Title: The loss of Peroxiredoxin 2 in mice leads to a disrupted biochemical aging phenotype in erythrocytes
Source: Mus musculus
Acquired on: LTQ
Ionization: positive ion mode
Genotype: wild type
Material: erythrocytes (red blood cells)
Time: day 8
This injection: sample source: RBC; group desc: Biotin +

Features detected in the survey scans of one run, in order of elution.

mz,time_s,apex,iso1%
283.1,43,1.1e4,-
256.5,43,8.3e3,-
329.0,43,6.8e3,-
138.1,44,4.2e4,-
455.0,44,2.7e4,18
323.2,44,2.3e4,-
272.1,45,2.1e4,-
379.2,45,1.9e4,22
303.0,45,1.1e4,-
454.0,45,9.4e3,-
162.1,45,5.1e4,-
310.1,45,1.3e4,35
394.4,46,3.6e4,-
509.9,46,1.1e4,26
244.1,46,2.1e4,-
369.3,47,3.1e4,39
344.8,47,1.5e4,-
325.3,47,1.2e4,-
144.2,48,1.8e4,-
252.1,48,1.4e4,-
686.1,48,1.1e4,29
268.1,48,1.0e4,-
411.0,48,8.1e3,-
346.0,49,2.1e4,-
246.1,50,4.6e4,-
175.1,50,2.6e4,-
362.9,50,7.0e3,-
335.1,50,4.8e4,-
269.1,50,2.9e4,-
222.1,50,7.5e3,-
292.0,51,1.1e4,-
309.0,51,9.6e3,-
176.2,51,9.5e3,-
293.1,51,2.9e4,23
314.1,51,8.9e3,-
315.1,52,2.5e4,-
336.1,53,1.5e4,-
235.1,53,9.3e3,-
578.0,53,8.9e3,18
411.4,53,7.6e3,43
278.1,54,4.3e4,-
394.4,54,4.1e4,-
248.1,55,1.4e4,-
329.4,55,8.1e3,-
276.1,56,6.1e4,-
249.1,56,2.6e4,14
437.2,57,1.3e4,23
277.1,57,1.2e4,-
487.1,57,2.6e4,20
391.0,58,1.2e4,-
146.1,58,9.6e3,-
216.1,59,7.4e3,-
428.0,59,3.6e4,-
162.1,59,2.9e4,-
216.3,59,9.4e3,-
219.1,60,6.4e4,-
224.1,60,1.4e4,-
274.1,60,1.0e4,30
484.3,60,3.5e4,23
133.1,60,1.6e4,-
411.1,60,1.0e4,-
341.0,60,1.0e4,-
485.3,60,9.2e3,34
212.1,61,7.8e3,-
526.9,61,2.2e4,28
605.8,62,6.1e4,-
186.0,62,2.6e4,-
130.2,62,2.2e4,-
437.1,62,1.5e4,28
409.2,63,2.3e4,38
487.1,64,3.0e4,24
535.2,65,1.4e4,-
356.0,65,9.6e3,-
536.3,65,8.1e3,26
342.1,65,6.7e3,-
563.6,66,4.8e4,-
229.9,66,3.3e4,-
192.1,66,1.9e4,-
275.9,66,1.5e4,-
359.0,66,1.1e4,-
596.7,66,1.0e4,-
289.0,66,9.8e3,-
283.1,66,9.4e3,-
386.0,66,8.3e3,-
694.8,66,4.1e4,18
158.2,66,1.6e4,-
370.2,66,1.5e4,-
490.9,66,1.0e4,-
266.1,66,8.6e3,-
256.2,66,8.3e3,-
279.9,66,2.3e4,24
208.0,66,9.8e3,-
193.0,66,9.4e3,-
324.3,67,5.1e4,-
279.2,67,2.8e4,-
108.1,67,1.5e4,-
191.0,67,1.2e4,-
570.8,67,9.0e3,-
221.2,67,9.0e3,-
109.1,67,7.9e3,-
267.2,67,7.7e3,-
259.3,67,7.2e3,-
320.9,67,1.5e4,-
214.2,67,1.3e4,-
484.4,67,1.3e4,-
236.0,67,1.1e4,-
388.8,67,9.7e3,-
301.0,67,8.7e3,-
351.0,67,6.9e3,-
546.8,68,3.9e4,44
175.1,68,2.9e4,-
301.9,68,2.6e4,-
608.0,68,2.3e4,-
362.9,68,1.3e4,-
326.8,68,1.0e4,-
140.2,68,7.8e3,-
361.9,68,7.3e3,-
213.0,68,1.9e4,-
212.2,68,1.5e4,-
252.0,68,1.2e4,-
365.0,68,8.4e3,-
451.2,69,9.8e3,-
229.2,69,1.9e4,-
346.1,69,9.0e3,-
922.7,70,5.4e4,-
617.9,70,1.7e4,-
668.0,70,1.0e4,53
701.2,70,9.9e3,-
251.1,70,3.6e4,-
330.0,70,1.7e4,-
290.2,70,1.5e4,-
349.0,70,6.1e4,-
292.2,70,4.7e4,-
443.6,70,4.1e4,30
655.9,70,2.2e4,-
912.8,70,9.3e3,-
289.1,71,1.5e4,-
273.1,71,1.4e4,-
526.9,71,1.4e4,-
178.1,71,1.6e4,-
179.1,71,1.1e4,-
223.9,72,1.9e4,-
223.1,72,1.7e4,-
364.1,72,1.6e4,-
744.0,73,1.8e4,36
412.1,73,8.2e3,-
205.1,73,2.4e4,-
349.0,74,5.6e4,16
332.6,74,3.4e4,6
686.0,74,1.2e4,18
333.2,74,8.5e3,19
404.2,75,1.1e4,-
354.2,75,6.9e3,-
383.1,75,5.3e4,20
508.1,75,1.1e4,-
248.1,75,1.6e4,-
247.1,75,1.4e4,-
212.1,75,1.2e4,-
161.1,75,9.3e3,-
200.1,76,1.2e4,-
344.1,76,2.5e4,26
121.1,76,2.1e4,-
352.1,76,1.0e4,34
627.9,76,7.6e3,-
366.1,77,1.6e4,23
509.2,77,8.5e3,13
276.1,78,2.8e4,21
411.6,78,8.0e3,-
470.1,78,2.6e4,24
145.1,78,2.6e4,-
235.0,78,1.5e4,-
191.1,78,1.2e4,-
237.0,78,7.9e3,-
556.1,78,1.4e4,20
213.1,78,1.3e4,-
233.2,78,9.4e3,-
266.1,78,7.5e3,-
336.1,79,1.8e4,-
132.1,79,1.4e4,-
207.1,79,1.1e4,-
147.1,79,5.2e4,-
274.0,79,1.7e4,-
424.1,79,1.3e4,-
248.1,79,8.7e3,-
198.0,80,5.0e4,-
292.0,80,3.0e4,-
706.3,80,3.2e4,-
366.0,80,2.4e4,-
704.2,80,2.4e4,-
383.2,80,1.3e4,-
411.1,80,1.2e4,-
413.2,80,8.3e3,-
148.1,81,6.5e4,-
370.3,81,3.4e4,-
355.1,81,2.3e4,-
410.3,81,1.3e4,-
333.5,81,1.3e4,22
610.1,81,1.2e4,32
463.8,81,1.0e4,-
651.4,81,1.0e4,-
409.2,81,9.8e3,-
357.1,81,9.5e3,-
339.0,81,8.8e3,-
504.2,81,8.5e3,-
398.9,81,8.5e3,-
384.2,81,7.8e3,-
319.5,81,7.6e3,-
425.3,81,7.0e3,46
182.1,81,4.1e4,-
400.0,81,2.9e4,24
320.1,81,2.4e4,-
337.1,81,1.8e4,31
579.8,81,1.7e4,37
666.0,81,1.7e4,60
375.0,81,1.0e4,-
246.1,81,9.9e3,-
635.2,81,9.7e3,-
293.2,81,9.3e3,-
504.8,81,9.3e3,-
670.0,81,6.8e3,-
183.1,82,1.9e4,-
106.2,82,8.1e3,-
314.1,82,7.3e3,-
165.0,82,2.1e4,-
208.1,82,1.2e4,-
605.8,83,5.1e4,-
233.2,83,1.1e4,-
380.1,83,3.0e4,20
388.2,83,2.5e4,11
262.1,83,2.0e4,-
224.0,83,1.8e4,-
144.1,83,1.4e4,-
411.7,83,1.1e4,-
214.1,83,9.7e3,-
142.2,83,7.7e3,-
238.1,84,9.7e3,-
113.2,84,9.0e3,-
328.1,84,2.0e4,-
226.1,84,8.9e3,-
209.1,85,1.6e4,-
362.1,85,1.6e4,24
232.1,85,1.4e4,-
131.1,86,2.5e4,-
146.1,86,1.6e4,-
116.2,86,1.4e4,-
104.2,86,1.3e4,-
156.2,86,7.9e3,-
322.1,86,5.0e4,-
122.2,86,8.3e3,-
121.1,87,3.4e4,-
268.1,87,1.5e4,-
128.2,87,1.5e4,-
118.1,87,1.3e4,-
134.2,87,1.1e4,-
204.1,88,1.9e4,-
193.1,88,1.1e4,-
409.0,88,8.5e3,-
120.2,88,7.5e3,-
410.2,88,7.1e3,-
179.1,88,1.3e4,-
177.1,88,1.2e4,-
365.2,88,1.0e4,-
283.1,90,1.6e4,-
335.0,90,1.2e4,-
321.1,90,9.9e3,-
530.0,90,3.0e4,-
157.1,90,2.7e4,-
285.0,90,2.1e4,-
242.1,90,2.0e4,-
370.2,90,1.9e4,-
742.1,90,1.4e4,-
336.9,90,1.3e4,-
403.0,90,1.3e4,30
254.1,90,1.1e4,-
272.1,90,1.0e4,-
293.2,90,9.7e3,-
856.8,90,9.6e3,-
263.2,90,9.1e3,-
413.0,90,8.3e3,-
408.7,90,7.6e3,-
372.1,90,7.1e3,-
528.9,91,5.3e4,-
380.1,91,5.2e4,-
241.1,91,1.9e4,-
322.3,91,1.1e4,-
350.8,91,7.1e3,-
304.1,91,6.8e3,-
266.0,91,2.3e4,-
264.9,91,1.3e4,-
309.0,91,7.7e3,-
303.1,91,7.4e3,-
336.0,92,1.7e4,-
369.2,92,6.8e3,-
262.0,92,9.6e3,-
125.2,92,1.3e4,-
381.2,92,9.4e3,-
411.5,92,8.8e3,-
127.2,93,1.8e4,-
214.1,93,9.7e3,-
669.2,93,1.8e4,24
606.9,93,8.3e3,-
146.1,94,1.5e4,-
122.2,94,8.6e3,-
226.1,96,1.2e4,-
204.1,97,2.2e4,-
189.1,97,1.2e4,-
148.2,98,2.9e4,-
329.2,98,1.0e4,-
239.1,98,1.0e4,-
221.1,98,7.5e3,-
336.9,98,3.5e4,21
323.3,98,3.0e4,-
645.1,98,1.9e4,24
182.1,99,6.4e4,-
302.2,99,1.1e4,-
491.2,99,7.6e3,30
236.1,99,7.4e3,-
411.6,99,1.1e4,-
246.0,99,7.7e3,-
121.1,100,3.8e4,-
178.1,100,1.7e4,-
352.1,100,1.4e4,19
272.1,100,7.7e3,-
350.1,100,6.8e3,-
134.2,102,2.1e4,-
119.1,102,1.3e4,-
419.0,102,7.3e3,-
117.1,102,1.6e4,-
243.1,103,9.3e3,-
240.1,104,1.7e4,-
422.1,104,1.5e4,29
124.1,104,6.6e4,-
205.1,104,2.8e4,-
231.0,104,9.7e3,-
491.1,104,1.5e4,31
394.4,106,3.3e4,-
208.1,106,1.2e4,-
216.2,106,1.2e4,-
224.0,107,1.7e4,-
160.1,107,1.2e4,-
411.2,107,1.2e4,-
191.1,108,1.8e4,-
412.0,108,7.1e3,-
105.2,109,1.3e4,-
185.1,109,6.0e4,-
302.2,110,3.1e4,21
368.0,111,1.6e4,-
243.2,111,1.6e4,-
266.2,111,1.0e4,-
288.0,111,9.3e3,-
451.5,111,9.2e3,-
345.2,111,8.8e3,-
567.9,111,5.7e4,35
531.1,111,4.4e4,43
368.4,111,2.9e4,-
380.0,111,1.7e4,-
307.9,111,1.6e4,-
280.1,111,1.5e4,-
951.1,111,1.4e4,-
330.9,111,1.1e4,-
307.2,111,1.0e4,-
445.9,111,9.1e3,-
277.1,111,9.0e3,-
378.2,111,7.8e3,-
558.1,111,7.2e3,-
400.9,111,7.2e3,-
450.0,111,7.0e3,-
345.9,112,6.5e4,-
336.1,112,9.3e3,-
276.1,112,9.1e3,-
258.1,112,8.6e3,-
317.1,112,8.1e3,-
369.1,112,8.1e3,-
390.2,112,7.1e3,-
319.0,112,6.8e3,-
305.0,112,1.4e4,-
367.5,112,6.8e3,-
329.9,112,2.6e4,-
296.1,112,7.8e3,-
475.2,113,1.2e4,-
100.1,114,5.8e4,-
121.1,114,3.8e4,-
225.1,114,1.5e4,-
188.1,114,1.4e4,-
380.2,114,1.4e4,20
101.2,114,1.3e4,-
206.1,114,1.3e4,-
195.1,115,6.8e4,-
178.1,115,1.8e4,-
337.0,115,7.1e3,-
475.1,115,7.6e3,45
411.6,116,1.3e4,-
410.4,116,7.7e3,-
217.1,117,4.7e4,-
160.1,117,3.0e4,-
436.1,117,3.9e4,23
209.1,119,2.1e4,-
240.1,119,1.2e4,-
245.1,119,1.0e4,-
231.1,119,4.5e4,-
